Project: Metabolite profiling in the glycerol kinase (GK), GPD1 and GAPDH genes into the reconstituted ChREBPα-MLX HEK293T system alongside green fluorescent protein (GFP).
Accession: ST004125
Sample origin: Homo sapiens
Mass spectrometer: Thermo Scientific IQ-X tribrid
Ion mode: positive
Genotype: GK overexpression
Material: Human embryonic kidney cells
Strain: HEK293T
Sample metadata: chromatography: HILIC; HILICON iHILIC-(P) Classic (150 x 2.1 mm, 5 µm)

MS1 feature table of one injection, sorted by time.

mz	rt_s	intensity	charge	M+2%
698.795	899	3.7e5	-	-
464.883	899	3.0e5	1	-
654.830	899	3.0e5	1	6
212.936	899	2.8e5	-	-
526.884	899	2.0e5	-	-
716.830	899	1.7e5	1	-
106.972	899	1.4e5	-	-
358.893	899	8.3e4	-	-
422.886	899	6.6e4	-	-
87.977	899	6.3e4	-	-
866.732	899	6.1e4	-	-
157.084	899	5.9e4	-	-
987.754	899	3.8e4	-	-
994.705	899	3.7e4	-	-
830.782	900	4.4e4	-	-
861.781	900	4.2e4	-	-
726.793	900	3.8e4	-	-
903.774	900	3.7e4	-	-
136.048	900	3.7e4	-	-
462.878	900	3.6e4	-	-
780.714	902	1.4e5	-	-
758.732	902	1.2e5	-	-
922.750	902	8.9e4	-	-
948.679	902	6.7e4	-	-
944.732	902	6.5e4	-	-
311.220	902	6.3e4	-	-
754.787	902	6.0e4	-	-
864.696	902	5.8e4	-	-
816.787	902	5.5e4	-	-
860.749	902	4.6e4	-	-
776.768	902	4.4e4	-	-
128.964	902	4.0e4	-	-
608.778	903	4.0e5	1	14
674.750	903	3.6e5	1	9
652.768	903	2.8e5	-	-
630.786	903	2.8e5	-	-
546.803	903	2.8e5	-	-
736.750	903	1.9e5	-	-
714.768	903	1.6e5	-	-
104.992	903	1.6e5	-	-
820.732	903	1.6e5	-	-
692.786	903	1.6e5	-	-
128.949	903	1.5e5	-	-
842.714	903	1.2e5	-	-
798.750	903	1.2e5	-	-
714.741	903	8.5e4	-	-
970.661	903	8.1e4	-	-
144.919	903	7.3e4	-	-
732.804	903	6.5e4	-	-
838.768	903	6.4e4	-	-
900.768	903	5.8e4	-	-
926.696	903	5.3e4	-	-
986.634	903	4.9e4	-	-
966.714	903	4.7e4	-	-
886.683	903	3.9e4	-	-
438.860	903	3.7e4	-	-
440.839	904	4.0e5	-	-
418.857	904	3.8e5	1	-
524.821	904	2.8e5	-	-
330.877	904	2.4e5	-	-
690.724	904	2.2e5	-	-
287.245	904	2.2e5	1	-
502.839	904	2.1e5	-	-
608.804	904	1.8e5	-	-
436.842	904	1.8e5	-	-
480.857	904	1.6e5	-	-
670.804	904	1.5e5	-	-
586.822	904	1.5e5	-	-
128.949	904	1.4e5	-	-
752.724	904	1.2e5	-	-
542.858	904	1.1e5	-	-
836.706	904	1.1e5	-	-
564.840	904	1.1e5	-	-
648.822	904	9.6e4	-	-
858.687	904	8.2e4	-	-
814.724	904	8.1e4	-	-
168.940	904	6.4e4	-	-
938.724	904	6.3e4	-	-
226.911	904	6.1e4	-	-
518.788	906	5.2e5	1	20
584.759	906	5.0e5	1	13
312.893	906	3.2e5	-	-
268.903	906	2.3e5	-	-
668.742	906	2.2e5	-	-
562.777	906	2.1e5	-	-
228.910	906	2.0e5	-	-
624.752	906	1.9e5	-	-
646.760	906	1.9e5	-	-
540.795	906	1.6e5	-	-
730.742	906	1.4e5	-	-
624.778	906	1.2e5	-	-
686.778	906	1.1e5	-	-
708.760	906	1.1e5	-	-
796.689	906	1.0e5	-	-
602.796	906	9.1e4	-	-
852.680	906	7.5e4	-	-
774.706	906	7.4e4	-	-
664.796	906	7.3e4	-	-
812.664	906	7.1e4	-	-
874.662	906	6.8e4	-	-
730.714	906	5.7e4	-	-
332.895	906	5.7e4	-	-
854.742	906	5.6e4	-	-
266.923	906	5.4e4	-	-
748.777	906	5.3e4	-	-
452.816	906	5.2e4	-	-
770.760	906	5.0e4	-	-
916.742	906	4.1e4	-	-
534.762	907	3.4e5	-	-
600.733	907	3.2e5	-	-
434.831	907	2.5e5	-	-
456.813	907	2.4e5	-	-
684.716	907	1.6e5	-	-
706.698	907	1.4e5	-	-
518.813	907	1.4e5	-	-
640.726	907	1.4e5	-	-
662.734	907	1.3e5	-	-
496.832	907	1.3e5	-	-
580.814	907	1.1e5	-	-
768.698	907	1.0e5	-	-
558.832	907	9.7e4	-	-
640.753	907	9.7e4	-	-
746.717	907	9.4e4	-	-
702.752	907	9.2e4	-	-
724.734	907	8.7e4	-	-
602.732	907	7.4e4	-	-
830.698	907	7.2e4	-	-
828.636	907	5.4e4	-	-
790.680	907	5.2e4	-	-
846.672	907	4.8e4	-	-
868.654	907	4.7e4	-	-
806.655	907	4.6e4	-	-
160.892	907	4.5e4	-	-
786.734	907	4.4e4	-	-
458.812	907	3.7e4	-	-
350.849	909	6.0e5	1	13
550.736	909	2.3e5	-	-
616.708	909	2.2e5	-	-
472.787	909	1.9e5	-	-
430.795	909	1.7e5	-	-
578.751	909	1.7e5	-	-
496.768	909	1.6e5	-	-
122.946	909	1.6e5	-	-
700.690	909	1.5e5	-	-
594.725	909	1.3e5	-	-
678.708	909	1.2e5	-	-
722.672	909	1.1e5	-	-
762.691	909	9.9e4	-	-
534.787	909	9.0e4	-	-
556.769	909	8.8e4	-	-
536.760	909	8.6e4	-	-
346.851	909	8.5e4	-	-
718.726	909	8.4e4	-	-
596.788	909	8.2e4	-	-
284.877	909	8.1e4	-	-
738.646	909	7.7e4	-	-
656.699	909	7.7e4	-	-
784.673	909	7.3e4	-	-
618.770	909	7.0e4	-	-
778.665	909	6.5e4	-	-
740.708	909	6.4e4	-	-
680.769	909	5.6e4	-	-
618.706	909	5.1e4	-	-
474.785	909	4.3e4	-	-
822.628	909	4.2e4	-	-
596.724	909	4.0e4	-	-
580.750	909	3.8e4	-	-
702.689	909	3.8e4	-	-
510.743	910	4.9e5	-	-
366.823	910	4.0e5	-	-
240.887	910	3.0e5	-	-
80.954	910	2.6e5	-	-
328.867	910	2.2e5	-	-
450.805	910	2.0e5	-	-
488.761	910	1.6e5	-	-
244.884	910	1.6e5	-	-
512.741	910	1.4e5	-	-
632.681	910	1.4e5	-	-
512.805	910	1.2e5	-	-
716.664	910	1.0e5	-	-
610.699	910	1.0e5	-	-
694.682	910	9.9e4	-	-
428.823	910	9.6e4	-	-
368.821	910	9.6e4	-	-
656.727	910	8.8e4	-	-
612.762	910	8.8e4	-	-
574.806	910	8.8e4	-	-
732.637	910	8.2e4	-	-
572.744	910	7.2e4	-	-
672.700	910	7.2e4	-	-
734.700	910	7.2e4	-	-
634.743	910	6.8e4	-	-
552.734	910	6.6e4	-	-
696.744	910	6.2e4	-	-
634.680	910	5.6e4	-	-
800.646	910	5.6e4	-	-
794.638	910	5.3e4	-	-
756.682	910	5.3e4	-	-
490.759	910	4.7e4	-	-
612.698	910	4.5e4	-	-
754.620	910	4.4e4	-	-
242.885	910	4.3e4	-	-
672.673	910	4.2e4	-	-
734.636	910	4.0e4	-	-
696.680	910	3.8e4	-	-
818.682	910	3.7e4	-	-
444.771	912	4.9e5	-	-
526.717	912	3.4e5	-	-
466.779	912	2.0e5	-	-
344.841	912	1.9e5	-	-
504.735	912	1.6e5	-	-
566.709	912	1.6e5	-	-
446.769	912	1.5e5	-	-
528.779	912	1.2e5	-	-
528.715	912	1.2e5	-	-
462.743	912	1.0e5	-	-
628.736	912	9.7e4	-	-
648.655	912	9.6e4	-	-
590.780	912	9.3e4	-	-
164.898	912	7.9e4	-	-
550.761	912	7.3e4	-	-
650.717	912	7.1e4	-	-
750.674	912	7.1e4	-	-
712.718	912	6.4e4	-	-
588.717	912	6.4e4	-	-
710.656	912	6.3e4	-	-
568.708	912	6.0e4	-	-
772.655	912	6.0e4	-	-
79.990	912	5.7e4	-	-
286.836	912	5.6e4	-	-
748.611	912	5.2e4	-	-
788.629	912	4.6e4	-	-
810.611	912	4.4e4	-	-
650.654	912	4.3e4	-	-
628.671	912	3.9e4	-	-
452.803	912	3.8e4	-	-
568.734	912	3.7e4	-	-
750.610	912	3.6e4	-	-
382.797	913	3.9e5	-	-
420.753	913	3.5e5	-	-
460.745	913	3.0e5	-	-
542.691	913	2.2e5	-	-
482.753	913	1.4e5	-	-
422.751	913	1.2e5	-	-
384.795	913	1.1e5	-	-
520.709	913	1.1e5	-	-
544.753	913	1.1e5	-	-
444.797	913	1.1e5	-	-
544.689	913	8.4e4	-	-
626.673	913	8.0e4	-	-
566.735	913	7.5e4	-	-
582.683	913	7.3e4	-	-
664.629	913	6.7e4	-	-
642.647	913	6.4e4	-	-
666.692	913	6.4e4	-	-
726.629	913	5.8e4	-	-
506.733	913	5.8e4	-	-
728.692	913	5.7e4	-	-
766.648	913	5.5e4	-	-
688.674	913	5.4e4	-	-
604.691	913	5.4e4	-	-
256.861	913	5.0e4	-	-
598.657	913	4.2e4	-	-
220.864	913	4.2e4	-	-
584.682	913	4.1e4	-	-
608.752	913	3.9e4	-	-
546.752	913	3.9e4	-	-
160.912	913	3.8e4	-	-
666.628	913	3.6e4	-	-
354.781	915	6.3e5	-	-
260.858	915	4.5e5	-	-
398.771	915	2.3e5	-	-
138.920	915	2.1e5	-	-
356.779	915	1.9e5	-	-
360.815	915	1.6e5	-	-
476.719	915	1.5e5	-	-
558.665	915	1.2e5	-	-
606.754	915	1.1e5	-	-
560.727	915	1.0e5	-	-
262.856	915	1.0e5	-	-
460.771	915	9.8e4	-	-
498.727	915	9.7e4	-	-
644.709	915	9.2e4	-	-
400.769	915	8.0e4	-	-
622.727	915	7.6e4	-	-
478.717	915	7.2e4	-	-
492.693	915	7.1e4	-	-
302.810	915	7.1e4	-	-
176.885	915	6.7e4	-	-
582.709	915	6.5e4	-	-
560.663	915	6.0e4	-	-
782.622	915	5.6e4	-	-
176.868	915	5.6e4	-	-
682.665	915	5.5e4	-	-
522.707	915	5.3e4	-	-
744.666	915	5.0e4	-	-
362.813	915	4.7e4	-	-
462.769	915	4.5e4	-	-
704.647	915	4.5e4	-	-
176.883	915	4.4e4	-	-
620.665	915	4.3e4	-	-
322.858	915	4.2e4	-	-
538.681	915	4.2e4	-	-
484.751	915	4.2e4	-	-
742.603	915	4.2e4	-	-
804.603	915	3.8e4	-	-
658.621	915	3.8e4	-	-
562.726	915	3.7e4	-	-
98.926	915	3.7e4	-	-
276.832	917	4.8e5	-	-
234.840	917	2.4e5	-	-
370.755	917	1.9e5	-	-
436.727	917	1.6e5	-	-
376.789	917	1.5e5	-	-
278.830	917	1.4e5	-	-
180.872	917	1.3e5	-	-
414.744	917	9.7e4	-	-
94.932	917	8.8e4	-	-
438.725	917	8.0e4	-	-
372.753	917	7.9e4	-	-
660.683	917	6.4e4	-	-
536.683	917	5.9e4	-	-
476.745	917	5.7e4	-	-
574.639	917	5.6e4	-	-
416.743	917	5.2e4	-	-
378.787	917	5.0e4	-	-
338.832	917	5.0e4	-	-
598.683	917	4.5e4	-	-
576.701	917	4.0e4	-	-
318.784	917	3.7e4	-	-
94.926	917	3.7e4	-	-
327.194	917	3.7e4	-	-
94.934	917	3.7e4	-	-
452.700	917	3.6e4	-	-
123.055	933	5.4e5	1	-
199.181	933	4.0e5	1	-
289.238	933	2.5e5	1	-
136.062	933	2.3e5	-	-
102.128	933	2.3e5	1	-
268.104	933	2.1e5	1	-
90.091	933	1.9e5	1	-
120.066	933	1.9e5	1	-
83.060	933	1.9e5	1	-
208.170	933	1.7e5	1	-
171.138	933	1.6e5	1	-
88.076	933	1.6e5	-	-
128.071	933	1.5e5	1	-
144.982	933	1.5e5	-	-
132.102	933	1.5e5	-	-
99.055	933	1.4e5	1	-
90.055	933	1.3e5	-	-
95.061	933	1.3e5	1	-
124.087	933	1.2e5	-	-
371.316	933	1.2e5	1	-
212.165	933	1.1e5	1	-
202.180	933	1.1e5	1	-
194.118	933	1.1e5	-	-
112.087	933	9.1e4	-	-
125.071	933	8.9e4	-	-
158.154	933	8.7e4	-	-
187.127	933	8.4e4	1	-
279.094	933	7.9e4	-	-
81.045	933	7.8e4	-	-
250.082	933	7.1e4	-	-
306.264	933	6.7e4	-	-
184.074	933	6.7e4	-	-
308.092	933	6.4e4	-	-
72.081	933	6.0e4	-	-
226.144	933	5.9e4	1	-
86.060	933	5.8e4	-	-
218.187	933	5.6e4	-	-
146.981	933	5.4e4	-	-
168.066	933	5.3e4	-	-
133.080	933	5.2e4	-	-
147.113	933	5.2e4	-	-
101.071	933	5.1e4	-	-
86.097	933	4.6e4	-	-
96.045	933	4.4e4	-	-
155.154	933	4.4e4	-	-
113.071	933	4.4e4	-	-
130.086	933	4.3e4	-	-
226.181	933	4.2e4	1	-
117.066	933	3.9e4	-	-
70.065	933	3.8e4	-	-
84.081	933	3.8e4	-	-
147.077	933	3.8e4	-	-
388.805	933	3.7e4	-	-
184.920	935	2.5e5	-	-
250.892	935	1.6e5	-	-
168.946	935	1.3e5	-	-
306.859	935	9.4e4	-	-
290.885	935	9.3e4	-	-
234.918	935	8.4e4	-	-
372.831	935	4.5e4	-	-
128.954	941	4.9e5	-	-
168.946	941	9.5e4	-	-
74.097	944	5.9e5	-	-
266.056	956	1.1e5	-	-
100.112	962	7.4e4	-	-
132.077	967	1.5e5	-	-
